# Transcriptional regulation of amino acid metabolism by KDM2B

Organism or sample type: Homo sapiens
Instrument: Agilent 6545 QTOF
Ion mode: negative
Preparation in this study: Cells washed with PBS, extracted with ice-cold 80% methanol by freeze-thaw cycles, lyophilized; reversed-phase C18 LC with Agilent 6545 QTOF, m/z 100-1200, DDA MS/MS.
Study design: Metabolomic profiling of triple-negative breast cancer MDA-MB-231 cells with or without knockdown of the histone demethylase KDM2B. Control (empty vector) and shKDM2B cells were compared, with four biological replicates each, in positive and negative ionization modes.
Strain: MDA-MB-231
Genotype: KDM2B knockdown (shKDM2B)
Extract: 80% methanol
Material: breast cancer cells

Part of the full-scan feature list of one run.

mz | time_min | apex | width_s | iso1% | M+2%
329.004 | 11.83 | 1.6e5 | 58 | - | -
375.009 | 11.83 | 7.1e4 | 4 | - | -
374.014 | 11.83 | 5.2e4 | 119 | - | -
259.155 | 11.84 | 1.1e5 | 6 | 12 | -
188.951 | 11.85 | 1.5e5 | 7 | - | -
253.108 | 11.86 | 1.4e5 | 6 | 14 | -
161.045 | 11.87 | 5.6e4 | 9 | - | -
473.026 | 11.87 | 4.4e4 | 12 | - | -
451.002 | 11.88 | 1.0e5 | 24 | - | -
461.007 | 11.88 | 6.0e4 | 4 | - | -
193.030 | 11.88 | 5.3e4 | 10 | - | -
207.046 | 11.88 | 5.0e4 | 30 | - | -
271.155 | 11.88 | 4.6e4 | 8 | - | -
273.171 | 11.88 | 4.3e4 | 5 | - | -
283.001 | 11.90 | 1.4e5 | 130 | - | -
403.198 | 11.90 | 7.8e4 | 11 | 27 | -
296.998 | 11.90 | 3.5e5 | 19 | - | -
449.007 | 11.90 | 1.1e5 | 112 | - | -
296.149 | 11.90 | 7.4e4 | 5 | - | -
491.018 | 11.90 | 5.3e4 | 68 | - | -
421.187 | 11.90 | 4.1e4 | 5 | 29 | -
379.020 | 11.91 | 5.6e4 | 5 | - | -
418.235 | 11.93 | 1.9e5 | 5 | 23 | 6
372.229 | 11.93 | 1.3e5 | 5 | 19 | -
193.090 | 11.93 | 8.4e4 | 6 | - | -
207.018 | 11.93 | 4.1e4 | 6 | - | -
279.127 | 11.94 | 1.2e5 | 5 | - | -
414.152 | 11.95 | 3.7e4 | 7 | - | -
287.013 | 11.96 | 1.2e5 | 112 | - | -
334.141 | 11.96 | 4.5e4 | 3 | - | -
258.171 | 11.97 | 8.6e4 | 5 | - | -
343.159 | 11.97 | 5.6e4 | 7 | 21 | -
259.155 | 11.98 | 8.2e4 | 5 | 15 | -
161.044 | 11.98 | 5.6e4 | 8 | - | -
511.023 | 11.98 | 4.3e4 | 50 | - | -
361.011 | 11.99 | 1.8e5 | 49 | 12 | -
339.156 | 11.99 | 1.3e5 | 4 | 15 | -
215.128 | 11.99 | 8.6e4 | 5 | - | -
312.991 | 11.99 | 6.9e4 | 12 | - | -
273.135 | 11.99 | 4.0e4 | 7 | - | -
343.003 | 12.00 | 1.8e5 | 22 | 9 | -
293.151 | 12.00 | 1.7e5 | 4 | - | -
503.214 | 12.00 | 1.1e5 | 5 | 26 | -
403.021 | 12.00 | 9.9e4 | 61 | - | -
329.191 | 12.00 | 9.8e4 | 5 | 18 | -
435.009 | 12.00 | 7.1e4 | 8 | - | -
515.016 | 12.00 | 5.0e4 | 3 | 21 | -
139.000 | 12.00 | 4.2e4 | 29 | - | -
402.045 | 12.01 | 4.1e4 | 58 | - | -
326.989 | 12.02 | 2.9e5 | 75 | 9 | -
271.001 | 12.02 | 1.2e5 | 14 | - | -
379.040 | 12.02 | 6.8e4 | 10 | - | -
533.027 | 12.02 | 4.4e4 | 50 | - | -
505.034 | 12.03 | 4.0e4 | 64 | - | -
515.035 | 12.05 | 3.8e4 | 35 | - | -
358.995 | 12.06 | 3.2e5 | 100 | - | -
335.014 | 12.06 | 1.3e5 | 161 | 14 | -
435.028 | 12.06 | 7.3e4 | 35 | - | -
281.003 | 12.06 | 7.0e4 | 9 | - | -
517.032 | 12.06 | 3.9e4 | 28 | - | -
317.023 | 12.06 | 8.8e4 | 17 | - | -
310.995 | 12.06 | 5.1e4 | 21 | - | -
529.014 | 12.06 | 3.6e4 | 40 | - | -
406.997 | 12.07 | 8.0e4 | 46 | - | -
461.007 | 12.07 | 7.1e4 | 5 | - | -
251.092 | 12.08 | 2.6e5 | 5 | 15 | -
269.086 | 12.08 | 1.9e5 | 6 | 16 | -
371.015 | 12.08 | 1.4e5 | 112 | - | -
284.996 | 12.08 | 1.0e5 | 134 | - | -
253.010 | 12.08 | 5.9e4 | 47 | - | -
526.166 | 12.08 | 5.5e4 | 5 | 30 | -
489.039 | 12.08 | 4.1e4 | 35 | - | -
300.992 | 12.10 | 1.3e5 | 136 | - | -
315.008 | 12.10 | 9.3e4 | 52 | - | -
162.981 | 12.10 | 7.9e4 | 144 | - | -
160.976 | 12.11 | 4.8e4 | 4 | - | -
519.011 | 12.11 | 4.6e4 | 67 | - | -
401.006 | 12.11 | 1.8e5 | 101 | - | -
388.030 | 12.11 | 3.7e4 | 101 | - | -
188.932 | 12.11 | 3.7e4 | 10 | - | -
320.998 | 12.12 | 1.7e5 | 43 | - | -
369.000 | 12.12 | 1.6e5 | 4 | - | -
431.016 | 12.12 | 1.1e5 | 154 | - | -
445.032 | 12.13 | 9.6e4 | 117 | - | -
435.028 | 12.13 | 8.7e4 | 6 | - | -
279.006 | 12.13 | 6.4e4 | 6 | - | -
259.155 | 12.15 | 3.6e5 | 5 | 12 | -
287.151 | 12.15 | 2.0e5 | 5 | 17 | -
348.994 | 12.15 | 7.2e4 | 4 | - | -
206.050 | 12.15 | 4.7e4 | 10 | - | -
547.041 | 12.15 | 3.7e4 | 28 | - | -
299.012 | 12.16 | 6.3e4 | 54 | - | -
161.045 | 12.16 | 6.0e4 | 8 | - | -
511.040 | 12.16 | 4.3e4 | 10 | - | -
187.097 | 12.16 | 4.1e4 | 5 | - | -
245.002 | 12.17 | 1.3e5 | 23 | - | -
222.085 | 12.17 | 6.2e4 | 4 | - | -
353.005 | 12.19 | 1.5e5 | 163 | - | -
224.994 | 12.19 | 5.6e4 | 9 | - | -
269.002 | 12.19 | 4.7e4 | 4 | - | -
